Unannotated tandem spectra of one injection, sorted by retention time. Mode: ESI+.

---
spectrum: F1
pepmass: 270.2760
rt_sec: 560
moz: [108.083, 109.074, 139.076, 185.127, 196.101, 205.082, 209.150, 231.001, 242.124, 252.100, 270.278]
RelativeIntensity: [12, 4, 21, 9, 12, 25, 12, 11, 10, 9, 100]

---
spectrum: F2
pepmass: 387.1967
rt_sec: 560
moz: [101.059, 161.129, 179.131, 193.117, 194.080, 255.120, 256.121, 257.147, 263.155, 326.235, 326.999, 339.325, 339.357, 341.195, 371.206, 385.184, 385.288, 387.200]
RelativeIntensity: [13, 16, 9, 10, 11, 8, 12, 20, 11, 11, 7, 5, 10, 13, 14, 26, 15, 100]

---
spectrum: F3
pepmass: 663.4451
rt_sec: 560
moz: [251.043, 299.210, 327.076, 365.136, 383.138, 385.178, 439.196, 440.202, 441.210, 495.261, 496.271, 551.325, 552.328, 607.385, 608.384, 609.392, 625.026, 663.447]
RelativeIntensity: [5, 5, 30, 7, 26, 4, 22, 13, 10, 44, 20, 26, 11, 34, 9, 5, 5, 100]

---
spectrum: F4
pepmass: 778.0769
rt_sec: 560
moz: [113.068, 175.130, 246.924, 297.926, 298.915, 337.241, 356.953, 397.269, 409.159, 429.940, 439.202, 449.945, 542.952, 693.983, 694.975, 736.016, 775.333, 778.076]
RelativeIntensity: [12, 21, 12, 9, 10, 13, 11, 14, 13, 11, 12, 13, 10, 100, 18, 21, 10, 36]

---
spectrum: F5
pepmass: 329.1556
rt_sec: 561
moz: [97.063, 99.075, 101.055, 121.049, 139.096, 173.129, 176.980, 181.090, 197.078, 227.184, 238.899, 253.100, 255.120, 270.302, 284.144, 327.146, 327.217, 329.156]
RelativeIntensity: [16, 19, 19, 14, 11, 14, 11, 12, 11, 11, 15, 11, 20, 24, 11, 15, 18, 100]

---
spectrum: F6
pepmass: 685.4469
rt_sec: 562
moz: [123.058, 141.091, 160.130, 175.134, 193.080, 233.172, 239.138, 248.904, 297.247, 341.169, 344.177, 440.184, 455.369, 521.261, 597.995, 598.956, 641.979, 654.363]
RelativeIntensity: [72, 76, 63, 62, 51, 65, 71, 100, 47, 51, 56, 47, 49, 57, 56, 51, 54, 74]

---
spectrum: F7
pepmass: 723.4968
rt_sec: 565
moz: [87.051, 276.196, 327.083, 383.143, 439.206, 440.204, 441.181, 495.263, 496.268, 551.342, 552.344, 607.404, 608.394, 610.401, 663.458, 664.459, 685.437, 721.493]
RelativeIntensity: [6, 8, 16, 16, 19, 11, 6, 35, 18, 27, 10, 18, 12, 7, 100, 42, 28, 7]

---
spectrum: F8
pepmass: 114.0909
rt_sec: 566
moz: [86.064, 114.091]
RelativeIntensity: [14, 100]

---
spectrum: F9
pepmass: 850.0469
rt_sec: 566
moz: [115.078, 181.161, 227.001, 227.916, 233.031, 233.171, 256.958, 284.999, 543.944, 563.979, 655.985, 675.978, 676.036, 807.999, 808.048, 808.998, 809.048, 850.059]
RelativeIntensity: [7, 7, 8, 9, 7, 11, 7, 7, 12, 11, 6, 12, 9, 100, 56, 21, 11, 33]

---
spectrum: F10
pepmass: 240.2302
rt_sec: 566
moz: [109.101, 121.100, 153.119, 183.132, 198.086, 200.200, 240.229]
RelativeIntensity: [40, 21, 5, 26, 23, 18, 100]

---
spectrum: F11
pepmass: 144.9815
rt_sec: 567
moz: [103.953, 104.069, 121.964, 131.957, 144.980]
RelativeIntensity: [7, 9, 100, 5, 82]

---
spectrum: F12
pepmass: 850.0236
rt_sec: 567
moz: [123.085, 223.170, 225.940, 228.894, 235.132, 266.999, 319.928, 359.929, 359.960, 451.944, 451.969, 459.197, 543.962, 583.968, 655.950, 675.970, 807.988, 808.986]
RelativeIntensity: [8, 6, 7, 6, 7, 7, 9, 7, 6, 8, 8, 7, 8, 6, 7, 18, 100, 18]

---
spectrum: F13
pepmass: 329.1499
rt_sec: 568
moz: [137.050, 149.094, 181.059, 181.086, 197.075, 209.146, 253.001, 263.883, 271.085, 282.269, 286.068, 293.170, 311.149, 311.226, 327.141, 327.186, 327.227, 327.357]
RelativeIntensity: [37, 33, 40, 36, 57, 30, 33, 42, 35, 34, 30, 29, 14, 26, 25, 100, 53, 25]

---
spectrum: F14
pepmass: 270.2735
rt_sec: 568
moz: [97.061, 99.114, 145.096, 179.098, 201.132, 210.071, 211.096, 233.146, 236.028, 236.835, 253.214, 270.273]
RelativeIntensity: [4, 15, 13, 14, 17, 16, 12, 16, 4, 3, 16, 100]

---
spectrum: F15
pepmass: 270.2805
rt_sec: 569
moz: [109.067, 113.055, 155.100, 193.157, 195.104, 237.137, 251.117]
RelativeIntensity: [100, 75, 64, 83, 51, 48, 51]

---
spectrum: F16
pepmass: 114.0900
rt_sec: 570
moz: [102.035, 114.094]
RelativeIntensity: [2, 100]

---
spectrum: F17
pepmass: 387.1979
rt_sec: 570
moz: [84.026, 96.049, 109.030, 121.062, 124.074, 129.098, 139.077, 169.084, 187.110, 254.157, 256.127, 283.073, 315.233, 342.173, 347.301, 385.166, 385.242, 385.317]
RelativeIntensity: [82, 71, 63, 54, 69, 92, 71, 51, 70, 100, 51, 56, 58, 55, 51, 71, 93, 64]

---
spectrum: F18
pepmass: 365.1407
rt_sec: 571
moz: [142.067, 157.113, 175.125, 183.117, 192.162, 195.044, 195.130, 235.039, 250.092, 285.165, 305.168, 307.121, 309.113, 334.710, 363.142, 363.273, 363.299, 365.145]
RelativeIntensity: [13, 17, 7, 19, 11, 16, 15, 4, 15, 11, 4, 12, 11, 5, 30, 13, 15, 100]

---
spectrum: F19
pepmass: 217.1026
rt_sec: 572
moz: [173.132, 215.121, 217.099]
RelativeIntensity: [11, 22, 100]

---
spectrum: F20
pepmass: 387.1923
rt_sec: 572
moz: [109.067, 113.059, 137.055, 181.083, 229.851, 263.167, 273.190, 276.083, 297.160, 303.118, 325.144, 367.201, 368.214, 385.183, 385.217, 385.256, 385.287, 387.197]
RelativeIntensity: [20, 21, 27, 25, 17, 15, 23, 18, 15, 12, 14, 11, 15, 27, 63, 38, 35, 100]

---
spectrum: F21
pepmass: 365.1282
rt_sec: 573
moz: [107.067, 151.087, 175.115, 175.148, 179.105, 188.083, 221.103, 231.184, 277.142, 287.164, 307.163, 319.182, 334.207, 347.215, 347.281, 349.231, 360.289, 365.133]
RelativeIntensity: [16, 15, 17, 18, 15, 13, 14, 15, 17, 12, 13, 12, 13, 18, 11, 18, 12, 100]

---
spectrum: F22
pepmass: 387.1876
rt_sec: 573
moz: [195.105, 197.068, 245.141, 255.101, 288.053, 311.190, 322.157, 325.206, 329.137, 335.207, 341.165, 341.198, 350.208, 373.177, 385.149, 385.176, 385.255, 387.191]
RelativeIntensity: [16, 14, 12, 8, 10, 16, 11, 8, 11, 7, 8, 22, 7, 12, 21, 35, 12, 100]

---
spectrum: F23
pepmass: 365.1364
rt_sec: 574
moz: [98.102, 173.127, 203.051, 235.102, 243.082, 249.110, 251.117, 263.038, 280.868, 305.280, 307.097, 309.157, 363.142, 363.192, 363.266]
RelativeIntensity: [83, 58, 57, 32, 64, 51, 49, 64, 47, 51, 84, 39, 100, 20, 35]

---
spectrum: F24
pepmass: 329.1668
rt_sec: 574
moz: [97.059, 99.044, 109.070, 123.063, 157.116, 165.037, 167.077, 191.097, 228.095, 255.110, 261.044, 269.094, 269.722, 271.291, 301.132, 304.042, 313.200, 327.210]
RelativeIntensity: [66, 41, 66, 59, 59, 51, 34, 71, 100, 49, 47, 68, 57, 44, 43, 41, 53, 87]

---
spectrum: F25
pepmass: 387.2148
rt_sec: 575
moz: [137.106, 147.059, 166.995, 196.064, 197.103, 199.079, 207.066, 211.131, 251.014, 281.172, 326.006, 327.050, 329.001, 385.109, 385.148, 385.194, 385.241, 385.288]
RelativeIntensity: [54, 35, 48, 80, 65, 56, 88, 76, 41, 41, 74, 41, 32, 74, 59, 88, 100, 58]

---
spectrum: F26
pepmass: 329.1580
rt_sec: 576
moz: [113.062, 123.035, 147.067, 181.067, 199.178, 249.079, 250.974, 251.134, 251.171, 254.193, 265.897, 295.153, 295.179, 313.166, 327.091, 327.141, 327.252, 329.161]
RelativeIntensity: [11, 8, 8, 9, 9, 9, 9, 10, 9, 10, 8, 8, 9, 13, 9, 8, 9, 100]

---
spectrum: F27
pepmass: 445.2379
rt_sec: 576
moz: [95.085, 96.088, 97.101, 113.046, 149.023, 169.091, 183.134, 183.213, 185.112, 207.055, 211.129, 223.064, 228.122, 241.096, 263.131, 329.156, 414.147, 443.186]
RelativeIntensity: [63, 69, 69, 56, 57, 77, 48, 100, 61, 61, 52, 59, 52, 59, 52, 71, 55, 50]

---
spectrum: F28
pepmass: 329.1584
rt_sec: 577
moz: [137.058, 155.104, 197.084, 227.132, 228.108, 233.143, 253.097, 263.886, 268.155, 272.163, 276.128, 277.145, 277.207, 282.062, 295.226, 327.198, 327.263, 329.155]
RelativeIntensity: [9, 8, 18, 8, 10, 9, 6, 6, 6, 7, 7, 7, 7, 7, 7, 8, 17, 100]

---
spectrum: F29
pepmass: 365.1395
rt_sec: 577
moz: [113.059, 115.077, 137.064, 167.076, 175.113, 195.123, 205.117, 214.221, 233.229, 243.146, 277.240, 279.156, 283.146, 307.153, 363.206, 363.242, 363.285, 365.135]
RelativeIntensity: [12, 18, 12, 14, 11, 12, 10, 10, 9, 10, 11, 13, 10, 12, 11, 9, 11, 100]

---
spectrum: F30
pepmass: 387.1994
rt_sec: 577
moz: [98.057, 104.070, 121.104, 122.088, 157.095, 223.055, 244.025, 254.145, 255.114, 269.140, 271.189, 325.174, 326.006, 326.029, 327.013, 385.210, 385.254, 387.199]
RelativeIntensity: [16, 20, 33, 19, 34, 17, 18, 18, 17, 18, 18, 22, 26, 20, 27, 31, 35, 100]

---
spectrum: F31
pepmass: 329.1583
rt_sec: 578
moz: [123.081, 151.104, 167.027, 177.095, 179.107, 180.109, 203.101, 216.087, 223.103, 255.112, 256.116, 267.149, 271.102, 282.122, 293.169, 294.250, 327.174, 329.155]
RelativeIntensity: [16, 12, 15, 12, 15, 14, 13, 15, 10, 23, 14, 19, 11, 12, 21, 11, 15, 100]

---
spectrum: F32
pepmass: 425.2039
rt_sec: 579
moz: [123.044, 125.033, 135.118, 144.138, 163.145, 179.118, 180.113, 185.073, 211.058, 217.189, 219.212, 237.123, 273.168, 274.969, 300.933, 308.151, 423.196, 425.200]
RelativeIntensity: [27, 17, 21, 18, 31, 20, 20, 26, 21, 28, 30, 21, 15, 34, 25, 17, 29, 100]

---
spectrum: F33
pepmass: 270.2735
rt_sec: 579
moz: [90.058, 121.106, 123.115, 151.110, 151.147, 158.034, 165.000, 179.066, 197.061, 198.083, 207.173, 226.220, 251.127, 253.122, 253.169]
RelativeIntensity: [58, 53, 53, 53, 58, 44, 69, 62, 45, 100, 31, 73, 61, 59, 41]

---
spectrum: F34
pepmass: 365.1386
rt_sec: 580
moz: [99.043, 99.115, 108.052, 109.067, 122.100, 123.080, 131.056, 165.082, 181.086, 235.129, 251.125, 307.148, 307.212, 347.166, 363.057, 363.118, 363.183, 365.134]
RelativeIntensity: [8, 5, 6, 7, 5, 6, 6, 5, 6, 5, 5, 6, 6, 6, 5, 5, 13, 100]

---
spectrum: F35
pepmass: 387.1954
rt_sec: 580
moz: [137.054, 193.108, 193.151, 223.061, 225.047, 231.099, 239.139, 254.074, 255.118, 291.157, 326.013, 341.156, 348.218, 369.284, 370.071, 385.180, 385.227, 385.263]
RelativeIntensity: [48, 19, 40, 34, 26, 28, 23, 37, 38, 28, 20, 35, 38, 21, 27, 100, 30, 35]

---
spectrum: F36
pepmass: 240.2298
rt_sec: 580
moz: [95.085, 109.065, 161.099, 165.082, 169.192, 181.120, 183.135, 200.198, 223.170]
RelativeIntensity: [93, 81, 100, 91, 47, 65, 22, 78, 71]

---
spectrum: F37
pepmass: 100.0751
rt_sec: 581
moz: [82.066, 100.076]
RelativeIntensity: [33, 100]

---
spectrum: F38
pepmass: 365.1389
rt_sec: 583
moz: [99.043, 123.073, 145.048, 173.111, 177.090, 177.134, 187.091, 191.099, 203.093, 203.122, 226.123, 229.200, 305.195, 307.152, 335.234, 363.100, 363.164, 365.135]
RelativeIntensity: [9, 7, 10, 7, 9, 8, 8, 8, 7, 9, 9, 8, 7, 8, 7, 8, 19, 100]

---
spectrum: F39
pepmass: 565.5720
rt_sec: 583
moz: [97.063, 114.062, 181.130, 281.274, 282.288, 283.293, 285.224, 293.134, 299.302, 309.328, 310.315, 311.305, 311.327, 327.328, 328.316, 329.322, 335.158, 471.298]
RelativeIntensity: [16, 16, 13, 24, 85, 29, 15, 19, 40, 16, 100, 26, 34, 23, 25, 15, 14, 14]

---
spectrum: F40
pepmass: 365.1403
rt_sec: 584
moz: [115.115, 124.086, 127.071, 136.086, 179.091, 181.086, 207.137, 225.141, 264.139, 276.157, 282.968, 305.135, 319.215, 321.286, 323.097, 363.172, 363.245, 363.274]
RelativeIntensity: [88, 49, 43, 85, 77, 74, 66, 56, 74, 55, 44, 57, 45, 48, 55, 100, 88, 85]

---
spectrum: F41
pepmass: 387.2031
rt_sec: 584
moz: [115.036, 168.072, 169.095, 181.088, 184.067, 191.182, 233.082, 266.039, 275.157, 326.201, 329.170, 341.195, 385.176]
RelativeIntensity: [55, 37, 81, 50, 40, 42, 49, 52, 57, 51, 100, 34, 59]

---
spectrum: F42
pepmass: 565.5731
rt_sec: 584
moz: [123.080, 124.087, 125.071, 193.161, 221.120, 253.141, 281.290, 282.278, 283.282, 299.300, 309.332, 310.308, 311.307, 327.334, 349.143, 502.285, 563.471, 565.568]
RelativeIntensity: [8, 7, 9, 9, 7, 12, 26, 100, 28, 23, 8, 77, 8, 20, 8, 7, 7, 72]

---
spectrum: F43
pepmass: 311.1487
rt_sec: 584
moz: [98.103, 99.045, 109.108, 111.082, 181.086, 197.113, 211.172, 215.184, 227.065, 235.167, 252.098, 252.134, 269.151, 270.275, 271.278, 293.171, 309.202, 311.147]
RelativeIntensity: [35, 41, 32, 26, 26, 16, 33, 38, 31, 25, 24, 27, 34, 23, 27, 46, 19, 100]

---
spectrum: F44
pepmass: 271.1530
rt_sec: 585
moz: [82.947, 123.110, 169.156, 175.106, 180.107, 197.084, 199.115, 201.082, 213.107, 233.227, 235.131, 245.950, 249.959, 271.151]
RelativeIntensity: [23, 19, 8, 21, 18, 16, 14, 9, 20, 16, 18, 17, 23, 100]

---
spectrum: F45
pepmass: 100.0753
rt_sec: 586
moz: [99.052, 100.075, 100.106]
RelativeIntensity: [10, 100, 14]

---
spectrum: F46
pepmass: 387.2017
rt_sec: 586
moz: [168.033, 181.087, 184.063, 207.015, 254.095, 261.130, 283.156, 299.074, 300.324, 311.146, 313.196, 329.101, 339.286, 347.260, 368.205, 385.254, 385.345, 387.202]
RelativeIntensity: [20, 29, 16, 27, 17, 17, 17, 14, 17, 33, 16, 20, 19, 20, 23, 29, 25, 100]

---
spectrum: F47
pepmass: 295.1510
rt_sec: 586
moz: [109.101, 111.112, 127.111, 161.130, 179.073, 238.119, 256.076, 277.076, 293.090, 293.137, 293.174, 295.154]
RelativeIntensity: [10, 9, 17, 8, 4, 13, 11, 9, 9, 10, 26, 100]

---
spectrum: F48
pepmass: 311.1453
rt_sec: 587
moz: [123.038, 135.116, 165.051, 171.107, 179.072, 189.128, 209.078, 211.170, 233.148, 255.121, 270.281, 271.283, 274.096, 309.099, 309.128, 309.220]
RelativeIntensity: [54, 91, 54, 75, 48, 32, 46, 73, 46, 45, 100, 38, 28, 47, 41, 61]

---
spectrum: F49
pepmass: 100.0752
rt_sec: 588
moz: [100.074, 100.111]
RelativeIntensity: [100, 53]

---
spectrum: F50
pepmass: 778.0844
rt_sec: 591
moz: [227.929, 228.925, 254.961, 266.929, 279.134, 279.195, 317.933, 363.249, 415.039, 491.212, 558.690, 561.988, 564.953, 693.992, 694.993, 697.053, 736.042, 778.086]
RelativeIntensity: [9, 10, 10, 11, 9, 9, 18, 9, 11, 10, 9, 14, 9, 100, 24, 9, 41, 38]

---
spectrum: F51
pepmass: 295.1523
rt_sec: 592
moz: [139.144, 183.145, 185.169, 191.108, 209.115, 216.031, 235.128, 236.129, 237.105, 293.170, 293.286, 295.151]
RelativeIntensity: [9, 9, 23, 17, 28, 21, 13, 21, 15, 24, 20, 100]

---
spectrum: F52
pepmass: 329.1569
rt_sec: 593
moz: [139.037, 153.089, 165.079, 237.114, 248.014, 283.141, 327.142, 329.160]
RelativeIntensity: [15, 10, 11, 10, 8, 8, 18, 100]

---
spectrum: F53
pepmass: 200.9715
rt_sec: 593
moz: [97.066, 114.946, 119.088, 155.962, 156.988, 159.944, 177.956, 182.959, 183.103]
RelativeIntensity: [62, 70, 100, 92, 70, 85, 66, 85, 87]

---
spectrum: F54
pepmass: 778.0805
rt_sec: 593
moz: [216.952, 236.969, 246.922, 315.935, 337.197, 385.181, 420.021, 429.953, 439.988, 467.019, 561.975, 693.991, 694.958, 695.985, 736.050, 737.041, 775.365, 778.083]
RelativeIntensity: [13, 35, 12, 35, 11, 18, 16, 13, 10, 12, 11, 100, 21, 18, 38, 14, 10, 59]

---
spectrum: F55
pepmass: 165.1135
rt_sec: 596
moz: [81.042, 107.050, 124.085, 147.092, 148.082, 165.115]
RelativeIntensity: [4, 6, 10, 6, 4, 100]

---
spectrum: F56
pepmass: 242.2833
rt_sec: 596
moz: [103.957, 183.065, 193.012, 219.038, 242.281]
RelativeIntensity: [17, 16, 11, 10, 100]

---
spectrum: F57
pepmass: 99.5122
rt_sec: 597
moz: [83.993, 87.004, 88.004, 97.008]
RelativeIntensity: [14, 68, 76, 100]

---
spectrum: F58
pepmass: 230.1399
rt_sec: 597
moz: [117.959, 121.976, 132.972, 133.974, 137.962, 138.069, 156.988, 159.964, 165.963, 182.978, 183.036, 190.910, 200.967, 212.121, 223.928, 230.139]
RelativeIntensity: [4, 2, 3, 3, 3, 2, 4, 3, 7, 8, 1, 3, 4, 3, 3, 100]

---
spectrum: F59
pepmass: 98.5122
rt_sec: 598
moz: [78.998, 87.005, 88.007, 90.944, 91.945, 92.953, 96.007, 97.011]
RelativeIntensity: [78, 61, 83, 100, 57, 88, 29, 91]

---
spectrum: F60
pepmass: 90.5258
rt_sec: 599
moz: [79.019, 87.003, 88.004, 89.001]
RelativeIntensity: [33, 100, 26, 40]

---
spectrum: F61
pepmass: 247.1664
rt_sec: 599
moz: [121.103, 124.085, 137.041, 148.085, 165.120, 181.966, 184.937, 187.033, 229.138, 245.266, 247.169]
RelativeIntensity: [18, 85, 19, 10, 20, 13, 10, 10, 12, 10, 100]

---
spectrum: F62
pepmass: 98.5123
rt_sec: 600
moz: [81.936, 87.005, 88.005, 89.968, 90.951, 95.011, 96.011, 97.008]
RelativeIntensity: [8, 100, 26, 8, 9, 15, 45, 21]

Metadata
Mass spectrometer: maXis
This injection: run type: blank
Dataset: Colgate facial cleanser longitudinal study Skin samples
